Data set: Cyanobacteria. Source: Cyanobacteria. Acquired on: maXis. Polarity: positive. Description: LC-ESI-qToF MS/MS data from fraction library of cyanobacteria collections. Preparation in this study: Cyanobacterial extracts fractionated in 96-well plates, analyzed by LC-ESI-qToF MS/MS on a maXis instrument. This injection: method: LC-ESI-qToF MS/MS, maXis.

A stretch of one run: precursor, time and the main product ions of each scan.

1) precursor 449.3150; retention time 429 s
"MZ","intensity"
"223.129","11"
"234.158","17"
"235.129","16"
"247.165","9"
"275.162","30"
"276.164","8"
"315.192","100"
"316.195","11"
"329.207","9"
"343.224","11"
"344.232","18"
"345.244","9"
"403.279","11"
"447.271","14"

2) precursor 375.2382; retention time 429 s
"MZ","intensity"
"123.117","9"
"145.101","12"
"147.085","7"
"147.948","9"
"152.964","8"
"174.080","9"
"218.127","8"
"233.155","8"
"247.129","10"
"265.133","8"
"281.145","8"
"335.239","10"
"343.155","8"
"373.233","100"

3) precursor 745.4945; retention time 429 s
"MZ","intensity"
"204.125","4"
"223.128","4"
"339.195","6"
"343.219","4"
"345.234","6"
"379.244","7"
"385.233","100"
"386.237","31"
"387.244","9"
"387.295","4"
"404.247","4"
"405.206","11"
"406.205","5"
"743.431","7"

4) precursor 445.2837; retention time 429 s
"MZ","intensity"
"122.093","31"
"221.121","25"
"223.125","31"
"230.165","24"
"234.156","36"
"263.167","33"
"275.164","79"
"285.180","24"
"315.190","100"
"325.193","24"
"333.140","26"
"345.238","40"
"361.236","46"
"401.267","42"

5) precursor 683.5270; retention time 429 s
"MZ","intensity"
"207.140","3"
"317.208","5"
"318.213","6"
"343.222","9"
"344.228","3"
"345.239","100"
"346.243","30"
"347.239","7"
"359.217","3"
"361.234","72"
"362.236","28"
"363.246","5"
"369.237","7"
"387.244","4"

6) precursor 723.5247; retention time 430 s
"MZ","intensity"
"197.078","3"
"339.194","5"
"340.197","3"
"345.239","5"
"359.219","3"
"361.234","89"
"362.237","22"
"363.240","3"
"385.234","100"
"386.236","38"
"387.243","9"
"390.262","3"
"403.242","6"
"721.394","3"

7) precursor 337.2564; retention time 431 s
"MZ","intensity"
"105.069","5"
"119.087","6"
"145.101","7"
"249.144","57"
"250.148","7"
"257.187","5"
"275.196","11"
"277.175","6"
"291.196","8"
"293.209","100"
"294.212","15"
"319.221","9"
"321.243","7"
"335.216","8"

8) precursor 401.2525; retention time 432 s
"MZ","intensity"
"187.077","46"
"223.131","77"
"234.093","80"
"251.161","67"
"281.185","63"
"317.214","56"
"339.200","48"
"341.208","55"
"353.212","47"
"355.164","69"
"361.240","55"
"384.244","50"
"386.245","84"
"399.214","100"

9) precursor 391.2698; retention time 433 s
"MZ","intensity"
"131.092","11"
"235.128","14"
"275.199","14"
"315.191","27"
"329.173","19"
"331.181","12"
"335.122","19"
"343.224","42"
"344.224","14"
"345.241","31"
"361.229","16"
"362.241","12"
"388.255","25"
"389.263","100"

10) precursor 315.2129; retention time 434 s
"MZ","intensity"
"145.094","81"
"147.115","73"
"149.093","81"
"152.060","72"
"175.129","84"
"194.096","83"
"203.143","83"
"225.154","95"
"233.206","73"
"239.179","84"
"249.142","73"
"249.182","80"
"275.138","89"
"313.217","100"

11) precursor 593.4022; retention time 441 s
"MZ","intensity"
"223.129","85"
"249.145","19"
"318.178","100"
"319.184","22"
"320.184","20"
"347.181","42"
"347.216","31"
"348.179","19"
"359.218","79"
"360.219","21"
"375.213","54"
"377.229","25"
"489.319","29"
"547.361","33"

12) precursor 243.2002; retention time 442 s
"MZ","intensity"
"107.085","39"
"135.118","80"
"149.129","29"
"159.115","26"
"163.111","100"
"186.116","42"
"187.125","26"
"195.136","25"
"196.139","29"
"198.114","28"
"200.125","35"
"201.145","27"
"213.137","74"
"228.163","48"

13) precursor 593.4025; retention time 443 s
"MZ","intensity"
"223.128","68"
"249.144","21"
"301.179","25"
"318.181","66"
"329.175","15"
"343.223","38"
"347.184","55"
"359.219","100"
"375.214","47"
"489.318","23"
"529.346","20"
"547.359","42"
"548.364","27"
"591.348","20"

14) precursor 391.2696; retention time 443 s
"MZ","intensity"
"133.108","23"
"151.107","31"
"161.078","33"
"209.073","23"
"213.185","24"
"220.127","27"
"223.133","26"
"284.126","23"
"287.008","23"
"334.176","24"
"343.223","100"
"352.717","28"
"388.255","82"
"389.233","98"

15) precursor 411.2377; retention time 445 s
"MZ","intensity"
"105.073","5"
"143.026","5"
"168.073","5"
"175.016","5"
"194.098","5"
"211.150","5"
"213.092","6"
"227.174","6"
"261.186","8"
"343.060","5"
"343.224","100"
"344.225","17"
"345.226","5"
"409.235","10"

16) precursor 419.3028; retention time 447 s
"MZ","intensity"
"213.072","12"
"232.150","12"
"236.166","12"
"239.087","12"
"251.158","20"
"261.175","13"
"303.190","28"
"305.248","11"
"317.209","38"
"340.224","15"
"343.222","100"
"344.227","29"
"346.251","14"
"417.264","17"

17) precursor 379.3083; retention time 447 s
"MZ","intensity"
"131.084","7"
"135.078","6"
"163.110","7"
"177.124","6"
"193.121","8"
"249.191","7"
"305.247","14"
"315.224","6"
"316.230","8"
"333.241","100"
"334.245","19"
"335.246","9"
"351.288","23"
"361.271","11"

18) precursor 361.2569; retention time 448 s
"MZ","intensity"
"133.101","21"
"181.085","30"
"187.147","19"
"233.111","24"
"274.192","25"
"275.163","84"
"276.166","35"
"299.199","19"
"315.192","85"
"321.707","16"
"340.715","17"
"343.218","45"
"344.225","20"
"359.218","100"

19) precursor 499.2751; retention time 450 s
"MZ","intensity"
"181.038","22"
"223.129","9"
"239.125","16"
"246.118","13"
"247.130","47"
"281.090","20"
"313.174","10"
"417.259","100"
"418.264","41"
"419.271","16"
"453.235","75"
"454.241","14"
"455.234","24"
"456.242","10"

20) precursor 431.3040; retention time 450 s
"MZ","intensity"
"145.101","41"
"151.104","69"
"173.144","42"
"197.079","49"
"234.119","44"
"247.085","52"
"261.027","44"
"263.105","54"
"319.281","45"
"361.229","77"
"375.232","42"
"383.211","51"
"429.257","100"
"429.319","60"

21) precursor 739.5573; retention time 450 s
"MZ","intensity"
"213.069","3"
"233.113","4"
"329.203","4"
"343.223","100"
"344.227","32"
"417.262","3"
"419.274","24"
"420.284","7"
"421.251","3"

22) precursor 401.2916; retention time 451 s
"MZ","intensity"
"153.059","35"
"165.129","34"
"199.146","36"
"220.201","31"
"234.161","41"
"273.190","32"
"275.161","38"
"289.092","33"
"315.190","57"
"321.241","50"
"343.219","68"
"344.228","39"
"361.232","40"
"399.252","100"

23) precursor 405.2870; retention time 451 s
"MZ","intensity"
"223.132","15"
"234.157","38"
"235.131","15"
"275.160","100"
"276.164","16"
"315.193","44"
"343.222","45"
"344.224","22"
"345.236","14"
"361.234","83"
"362.238","18"
"402.269","27"
"403.187","39"
"403.245","90"

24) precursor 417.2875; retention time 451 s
"MZ","intensity"
"91.053","35"
"167.069","100"
"183.073","34"
"213.075","46"
"232.796","37"
"233.114","96"
"252.115","34"
"343.220","95"
"351.126","46"
"369.229","39"
"371.257","55"
"400.204","40"
"415.245","38"
"415.278","46"

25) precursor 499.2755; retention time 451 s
"MZ","intensity"
"153.051","8"
"181.037","10"
"239.126","15"
"246.120","11"
"247.129","33"
"248.134","8"
"281.086","8"
"282.100","10"
"295.188","10"
"417.260","100"
"418.265","34"
"453.237","38"
"454.240","19"
"455.234","18"

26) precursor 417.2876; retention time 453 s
"MZ","intensity"
"167.068","97"
"233.112","38"
"234.121","64"
"248.109","28"
"259.144","27"
"313.230","28"
"333.214","29"
"335.186","26"
"343.223","100"
"347.256","29"
"375.254","71"
"389.265","34"
"415.252","30"
"415.281","63"

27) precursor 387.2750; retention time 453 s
"MZ","intensity"
"120.090","12"
"185.071","11"
"201.125","12"
"219.098","17"
"236.154","13"
"265.195","11"
"266.109","14"
"268.210","12"
"275.195","13"
"307.152","11"
"319.228","15"
"333.249","13"
"384.251","14"
"385.232","100"

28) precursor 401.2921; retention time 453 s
"MZ","intensity"
"107.083","41"
"133.023","43"
"146.960","41"
"147.114","41"
"165.057","41"
"217.155","65"
"275.155","96"
"287.780","47"
"311.299","41"
"313.184","50"
"343.223","100"
"356.261","50"
"361.237","41"
"399.250","45"

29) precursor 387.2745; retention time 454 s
"MZ","intensity"
"165.109","5"
"167.067","8"
"191.151","5"
"202.780","5"
"203.103","15"
"219.095","8"
"229.158","8"
"235.161","7"
"268.129","5"
"286.155","5"
"343.222","21"
"353.252","7"
"369.181","6"
"385.234","100"

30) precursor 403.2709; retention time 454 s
"MZ","intensity"
"147.124","19"
"151.073","20"
"220.121","21"
"234.162","31"
"267.107","20"
"275.159","43"
"293.149","20"
"311.169","22"
"315.198","37"
"335.261","22"
"343.223","100"
"344.217","27"
"361.233","46"
"401.267","84"

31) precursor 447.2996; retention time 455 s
"MZ","intensity"
"136.042","23"
"151.016","21"
"193.121","25"
"222.029","27"
"231.144","24"
"235.128","25"
"259.214","24"
"261.079","23"
"275.161","100"
"307.265","31"
"347.247","36"
"371.249","25"
"388.260","24"
"445.297","22"

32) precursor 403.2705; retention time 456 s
"MZ","intensity"
"149.098","18"
"174.130","18"
"181.099","20"
"220.112","20"
"231.023","18"
"239.167","20"
"261.143","25"
"315.184","19"
"343.223","19"
"344.221","20"
"347.252","20"
"361.233","22"
"377.258","19"
"401.261","100"

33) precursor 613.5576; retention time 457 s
"MZ","intensity"
"121.102","19"
"123.081","23"
"131.083","23"
"161.132","27"
"227.185","25"
"289.175","100"
"290.180","18"
"347.257","26"
"483.384","19"
"521.432","42"
"522.441","25"
"567.474","94"
"568.475","55"
"569.483","23"

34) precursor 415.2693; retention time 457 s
"MZ","intensity"
"114.025","6"
"131.086","7"
"199.140","6"
"285.146","7"
"300.137","7"
"304.237","6"
"345.233","8"
"347.254","100"
"348.258","26"
"369.242","12"
"384.237","7"
"412.289","7"
"413.250","12"
"413.275","10"

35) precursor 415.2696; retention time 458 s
"MZ","intensity"
"123.115","6"
"135.085","8"
"212.123","6"
"254.129","7"
"303.224","8"
"346.659","6"
"347.254","100"
"348.257","48"
"350.288","6"
"359.359","9"
"366.202","9"
"369.228","10"
"371.240","6"
"413.262","11"

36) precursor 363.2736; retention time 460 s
"MZ","intensity"
"219.134","12"
"237.146","20"
"275.160","13"
"289.176","100"
"290.180","20"
"291.185","9"
"299.199","10"
"301.217","13"
"307.263","9"
"315.191","10"
"317.213","9"
"345.234","29"
"346.244","16"
"361.233","21"

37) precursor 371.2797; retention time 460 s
"MZ","intensity"
"107.082","35"
"139.046","24"
"155.086","29"
"159.114","38"
"169.127","21"
"193.104","32"
"197.135","21"
"225.160","29"
"229.156","22"
"241.161","33"
"299.197","44"
"307.207","32"
"326.210","42"
"369.237","100"

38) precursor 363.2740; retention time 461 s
"MZ","intensity"
"179.104","10"
"189.126","16"
"234.152","18"
"237.147","14"
"275.157","11"
"289.177","100"
"290.181","23"
"301.215","13"
"315.190","12"
"319.224","15"
"345.238","39"
"346.240","18"
"347.251","11"
"361.232","33"

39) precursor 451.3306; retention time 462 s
"MZ","intensity"
"165.096","10"
"175.105","14"
"221.111","11"
"222.163","10"
"223.133","11"
"232.135","10"
"249.141","12"
"275.160","100"
"307.184","44"
"308.192","51"
"309.204","24"
"346.240","13"
"405.296","19"
"449.292","10"

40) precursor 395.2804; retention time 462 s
"MZ","intensity"
"107.088","20"
"108.051","17"
"191.118","17"
"205.121","18"
"209.111","18"
"224.122","19"
"237.144","17"
"281.146","19"
"304.167","17"
"309.130","17"
"335.264","17"
"361.277","18"
"393.217","36"
"393.259","100"

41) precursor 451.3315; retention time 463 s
"MZ","intensity"
"249.151","11"
"275.160","100"
"276.164","12"
"303.226","13"
"307.191","37"
"308.193","25"
"309.206","16"
"346.249","19"
"347.251","17"
"387.245","24"
"393.216","11"
"405.298","30"
"449.230","16"
"449.278","12"

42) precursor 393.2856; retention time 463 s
"MZ","intensity"
"143.083","30"
"179.112","32"
"235.133","34"
"251.055","30"
"275.166","49"
"275.197","63"
"276.170","36"
"291.150","35"
"345.241","100"
"347.252","49"
"363.247","53"
"390.264","32"
"391.249","66"
"391.280","75"

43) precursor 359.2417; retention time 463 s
"MZ","intensity"
"149.127","35"
"150.095","26"
"165.140","28"
"189.124","34"
"275.158","33"
"281.068","29"
"295.214","27"
"307.265","27"
"308.262","27"
"315.190","27"
"321.247","31"
"341.299","27"
"343.223","100"
"357.203","58"

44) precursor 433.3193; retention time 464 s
"MZ","intensity"
"141.069","28"
"197.012","27"
"201.100","29"
"249.137","44"
"271.079","28"
"291.118","31"
"333.156","28"
"363.237","48"
"367.224","100"
"380.279","34"
"397.323","27"
"430.292","28"
"431.273","71"
"431.303","42"

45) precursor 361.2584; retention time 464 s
"MZ","intensity"
"137.057","13"
"183.118","14"
"195.103","13"
"234.156","19"
"249.140","16"
"263.161","12"
"275.162","100"
"289.172","13"
"315.192","13"
"322.265","14"
"343.222","61"
"344.224","29"
"345.238","31"
"359.218","35"

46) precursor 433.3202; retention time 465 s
"MZ","intensity"
"215.118","46"
"267.154","41"
"276.164","55"
"286.205","41"
"321.207","43"
"345.240","44"
"363.254","49"
"364.253","64"
"386.235","43"
"415.214","46"
"415.282","48"
"431.220","78"
"431.272","100"
"431.309","72"

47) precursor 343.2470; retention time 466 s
"MZ","intensity"
"119.085","37"
"131.086","40"
"143.085","45"
"149.131","62"
"167.088","32"
"178.131","30"
"195.139","100"
"243.140","30"
"277.214","31"
"283.204","75"
"299.200","40"
"305.249","35"
"323.255","41"
"341.207","40"

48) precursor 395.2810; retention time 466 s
"MZ","intensity"
"137.058","27"
"178.099","18"
"214.095","18"
"237.127","19"
"329.247","21"
"346.238","18"
"347.257","70"
"349.269","24"
"363.243","22"
"365.305","19"
"366.302","19"
"393.228","44"
"393.256","58"
"393.300","100"

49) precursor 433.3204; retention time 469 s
"MZ","intensity"
"263.157","3"
"363.247","9"
"364.255","4"
"385.233","8"
"430.269","3"
"431.275","100"

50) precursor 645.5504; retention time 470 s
"MZ","intensity"
"109.098","11"
"159.118","20"
"273.183","16"
"305.241","16"
"307.222","100"
"308.226","26"
"347.251","12"
"363.249","26"
"445.361","14"
"545.415","24"
"581.456","11"
"627.493","14"
"628.498","18"
"629.505","11"

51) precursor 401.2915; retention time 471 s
"MZ","intensity"
"121.103","25"
"147.116","37"
"226.185","34"
"231.205","27"
"234.146","37"
"277.213","58"
"305.244","52"
"322.270","31"
"323.253","29"
"330.213","43"
"331.219","29"
"362.266","25"
"364.282","100"
"399.312","30"

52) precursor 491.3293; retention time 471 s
"MZ","intensity"
"171.060","8"
"273.180","8"
"275.159","8"
"303.241","7"
"315.192","100"
"316.192","28"
"343.226","10"
"344.230","13"
"345.240","15"
"361.231","20"
"445.292","81"
"446.296","49"
"447.305","6"
"489.315","10"

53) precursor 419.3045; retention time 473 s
"MZ","intensity"
"173.092","4"
"234.158","5"
"273.181","5"
"275.159","6"
"276.166","4"
"287.194","5"
"315.192","100"
"316.194","23"
"343.223","5"
"344.230","5"
"345.235","6"
"361.234","6"
"362.240","3"

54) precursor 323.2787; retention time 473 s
"MZ","intensity"
"159.115","14"
"161.132","20"
"175.148","14"
"179.142","17"
"185.132","15"
"199.132","14"
"257.189","14"
"259.202","21"
"275.199","57"
"277.215","100"
"278.219","16"
"303.229","14"
"305.246","23"
"321.238","44"

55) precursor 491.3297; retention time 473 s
"MZ","intensity"
"234.160","11"
"235.131","10"
"275.161","28"
"276.163","14"
"315.192","59"
"316.198","11"
"343.223","16"
"344.230","10"
"345.237","22"
"361.235","16"
"445.291","100"
"446.296","29"
"447.301","7"
"489.316","9"

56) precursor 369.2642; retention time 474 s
"MZ","intensity"
"367.224","100"

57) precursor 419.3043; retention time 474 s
"MZ","intensity"
"173.094","5"
"233.150","3"
"234.158","5"
"273.182","8"
"275.160","16"
"287.196","5"
"301.215","4"
"315.193","100"
"316.195","16"
"343.223","9"
"344.230","5"
"345.238","3"
"361.235","10"

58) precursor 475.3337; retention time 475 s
"MZ","intensity"
"173.092","14"
"194.123","11"
"234.157","11"
"275.161","53"
"276.163","16"
"315.191","100"
"316.194","22"
"329.170","15"
"331.185","9"
"343.223","10"
"345.237","11"
"361.235","11"
"429.298","14"
"473.288","13"

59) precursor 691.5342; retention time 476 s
"MZ","intensity"
"345.239","55"
"346.242","15"
"369.240","100"
"370.242","23"

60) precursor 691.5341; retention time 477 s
"MZ","intensity"
"345.240","74"
"346.242","17"
"369.239","100"
"370.242","22"
"371.245","4"

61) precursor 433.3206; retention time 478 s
"MZ","intensity"
"131.086","7"
"221.105","7"
"223.128","10"
"261.143","7"
"291.137","12"
"347.221","24"
"348.221","12"
"359.225","7"
"363.249","29"
"385.228","31"
"415.281","100"
"416.285","46"
"430.264","7"
"431.271","36"

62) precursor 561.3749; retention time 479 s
"MZ","intensity"
"217.147","27"
"234.157","32"
"235.131","24"
"239.090","37"
"275.159","100"
"315.193","90"
"316.190","32"
"343.224","25"
"344.231","31"
"345.240","43"
"459.304","58"
"515.333","96"
"516.335","44"
"559.326","29"

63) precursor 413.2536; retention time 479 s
"MZ","intensity"
"95.054","9"
"149.095","14"
"149.132","13"
"155.083","8"
"161.136","9"
"165.122","11"
"171.117","9"
"201.127","10"
"252.134","10"
"277.215","10"
"305.247","16"
"345.237","100"
"346.241","25"
"367.218","9"

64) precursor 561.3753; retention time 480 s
"MZ","intensity"
"173.090","18"
"234.160","32"
"239.088","31"
"241.105","32"
"275.161","53"
"276.164","17"
"315.191","100"
"343.225","21"
"344.231","15"
"345.237","54"
"363.250","15"
"459.308","36"
"515.335","65"
"516.336","35"

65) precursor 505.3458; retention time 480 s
"MZ","intensity"
"273.179","8"
"287.198","5"
"315.192","76"
"316.197","19"
"317.199","5"
"329.207","9"
"342.229","6"
"343.222","26"
"344.228","12"
"345.237","14"
"361.230","12"
"459.307","100"
"460.310","33"
"461.317","7"

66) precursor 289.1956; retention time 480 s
"MZ","intensity"
"123.116","51"
"140.099","51"
"149.129","42"
"155.083","48"
"160.135","43"
"161.057","85"
"161.133","45"
"179.071","60"
"211.060","51"
"257.072","44"
"269.212","46"
"273.220","100"
"287.159","46"
"287.192","45"

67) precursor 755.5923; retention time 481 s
"MZ","intensity"
"345.239","100"
"346.242","24"
"347.244","5"
"387.247","6"
"415.280","8"
"416.284","4"
"430.262","3"
"433.291","27"
"434.294","6"

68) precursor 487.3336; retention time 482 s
"MZ","intensity"
"137.061","45"
"175.110","63"
"192.118","44"
"206.090","100"
"247.173","42"
"276.211","45"
"314.693","43"
"315.187","89"
"329.189","55"
"387.245","42"
"407.218","46"
"409.280","55"
"417.312","77"
"439.330","47"

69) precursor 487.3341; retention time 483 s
"MZ","intensity"
"173.092","75"
"206.091","92"
"253.061","62"
"275.159","100"
"290.138","62"
"297.101","73"
"315.682","62"
"316.199","69"
"319.801","75"
"324.160","63"
"345.237","79"
"361.227","66"
"445.282","67"
"485.790","74"

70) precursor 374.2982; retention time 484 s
"MZ","intensity"
"97.071","45"
"149.054","40"
"167.040","40"
"169.163","57"
"172.124","40"
"191.150","49"
"196.119","43"
"219.099","42"
"243.169","43"
"265.136","45"
"265.175","40"
"278.216","48"
"371.243","100"
"372.259","48"

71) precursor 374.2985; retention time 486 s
"MZ","intensity"
"135.150","100"
"208.102","79"
"209.053","94"
"229.110","75"
"236.096","75"
"255.232","73"
"257.101","73"
"260.163","73"
"313.220","75"
"327.253","76"
"328.240","87"
"331.227","73"
"333.325","82"
"355.265","76"

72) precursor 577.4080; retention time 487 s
"MZ","intensity"
"188.079","13"
"291.153","20"
"302.184","13"
"329.172","26"
"331.186","100"
"343.226","18"
"345.243","15"
"357.205","13"
"359.217","37"
"361.231","13"
"405.295","13"
"529.346","44"
"531.365","29"
"575.350","20"

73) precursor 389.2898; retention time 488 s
"MZ","intensity"
"161.091","46"
"165.167","46"
"168.083","46"
"179.065","46"
"221.111","44"
"238.134","55"
"251.160","68"
"259.172","53"
"300.180","46"
"305.247","46"
"326.706","48"
"346.239","78"
"369.242","79"
"371.260","100"

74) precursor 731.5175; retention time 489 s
"MZ","intensity"
"223.132","21"
"263.159","19"
"275.163","18"
"309.169","25"
"317.175","16"
"319.186","24"
"319.227","15"
"345.238","100"
"346.242","25"
"349.198","22"
"369.241","22"
"375.214","29"
"407.276","19"
"729.455","20"

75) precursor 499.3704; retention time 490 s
"MZ","intensity"
"173.096","37"
"218.124","56"
"233.145","47"
"275.158","76"
"276.171","38"
"292.148","31"
"305.251","45"
"315.190","66"
"316.188","31"
"345.235","31"
"428.292","33"
"430.298","31"
"443.278","100"
"444.279","76"

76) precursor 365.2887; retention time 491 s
"MZ","intensity"
"143.085","20"
"208.143","14"
"241.192","15"
"247.163","15"
"275.196","20"
"275.260","13"
"277.175","100"
"278.176","25"
"299.199","18"
"303.229","14"
"320.224","15"
"333.274","14"
"347.253","17"
"363.241","23"

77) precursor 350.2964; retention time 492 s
"MZ","intensity"
"107.084","67"
"131.084","28"
"145.060","28"
"145.099","46"
"147.119","28"
"153.124","33"
"157.102","34"
"189.128","28"
"227.164","30"
"285.217","71"
"303.231","100"
"331.264","29"
"332.269","42"
"348.256","39"

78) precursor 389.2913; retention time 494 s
"MZ","intensity"
"220.142","14"
"261.145","10"
"262.189","42"
"291.192","9"
"301.176","21"
"302.221","12"
"303.191","61"
"304.196","13"
"331.224","11"
"342.214","12"
"343.223","100"
"344.228","17"
"371.253","43"
"372.260","13"

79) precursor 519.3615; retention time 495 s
"MZ","intensity"
"273.182","8"
"275.159","15"
"276.160","7"
"287.200","6"
"299.158","9"
"315.192","76"
"316.193","19"
"343.223","12"
"344.227","10"
"345.233","8"
"361.231","6"
"473.322","100"
"474.326","28"
"517.366","6"

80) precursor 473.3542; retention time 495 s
"MZ","intensity"
"125.093","93"
"133.103","71"
"139.107","79"
"195.137","92"
"197.151","68"
"223.129","74"
"273.176","75"
"275.154","80"
"359.233","71"
"389.257","70"
"469.317","66"
"471.107","77"
"471.255","92"
"471.337","100"

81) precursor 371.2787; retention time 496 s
"MZ","intensity"
"107.085","6"
"133.064","6"
"139.130","6"
"146.105","6"
"155.118","8"
"161.065","7"
"181.096","7"
"183.089","7"
"304.240","6"
"305.252","8"
"327.227","100"
"328.231","13"
"369.238","94"
"369.303","9"

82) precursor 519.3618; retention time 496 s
"MZ","intensity"
"273.180","8"
"275.161","13"
"299.160","6"
"315.191","64"
"316.194","21"
"329.208","6"
"343.222","17"
"344.231","11"
"345.236","16"
"361.234","9"
"473.321","100"
"474.326","44"
"475.334","7"
"517.315","6"

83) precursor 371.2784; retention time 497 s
"MZ","intensity"
"119.084","5"
"135.115","4"
"169.104","5"
"177.096","4"
"187.109","4"
"250.192","4"
"251.159","4"
"273.182","4"
"291.192","7"
"305.244","4"
"327.229","66"
"328.227","11"
"369.238","100"
"369.287","12"

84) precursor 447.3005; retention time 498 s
"MZ","intensity"
"203.101","12"
"204.106","8"
"217.117","7"
"267.155","100"
"268.160","23"
"299.161","69"
"300.164","17"
"345.204","96"
"346.207","20"
"347.212","7"
"369.241","15"
"370.239","9"
"445.289","18"
"445.327","15"

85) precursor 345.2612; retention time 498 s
"MZ","intensity"
"95.083","16"
"115.039","19"
"123.118","16"
"131.084","24"
"137.093","15"
"141.094","31"
"143.074","22"
"151.073","17"
"187.111","17"
"187.132","18"
"189.162","39"
"279.232","28"
"301.212","49"
"343.223","100"

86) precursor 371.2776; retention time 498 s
"MZ","intensity"
"327.228","9"
"369.240","100"

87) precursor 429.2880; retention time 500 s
"MZ","intensity"
"120.090","27"
"124.047","29"
"143.090","32"
"153.090","27"
"158.966","27"
"173.092","27"
"226.985","32"
"247.125","40"
"248.128","34"
"273.179","59"
"315.189","100"
"361.240","32"
"418.185","27"
"427.276","83"

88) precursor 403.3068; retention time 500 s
"MZ","intensity"
"105.073","43"
"124.045","37"
"155.076","37"
"175.018","42"
"183.138","36"
"187.036","34"
"190.135","55"
"219.130","52"
"232.147","34"
"265.183","44"
"290.187","100"
"291.190","35"
"383.255","46"
"387.206","34"

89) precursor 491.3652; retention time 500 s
"MZ","intensity"
"193.115","11"
"234.158","13"
"247.168","11"
"259.207","10"
"275.161","78"
"276.163","11"
"315.189","100"
"316.197","23"
"345.240","18"
"346.245","15"
"347.252","15"
"445.328","46"
"447.308","70"
"489.322","28"

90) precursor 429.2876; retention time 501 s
"MZ","intensity"
"97.062","43"
"107.971","51"
"143.085","41"
"169.101","54"
"211.075","42"
"227.064","42"
"257.190","42"
"275.163","100"
"284.274","43"
"315.197","58"
"343.226","44"
"365.267","43"
"391.298","52"
"427.295","77"

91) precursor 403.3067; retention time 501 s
"MZ","intensity"
"121.027","31"
"178.038","31"
"179.046","30"
"183.116","29"
"205.110","37"
"223.134","33"
"234.153","30"
"263.144","33"
"275.169","37"
"285.170","29"
"290.182","49"
"304.178","29"
"401.221","39"
"401.267","100"
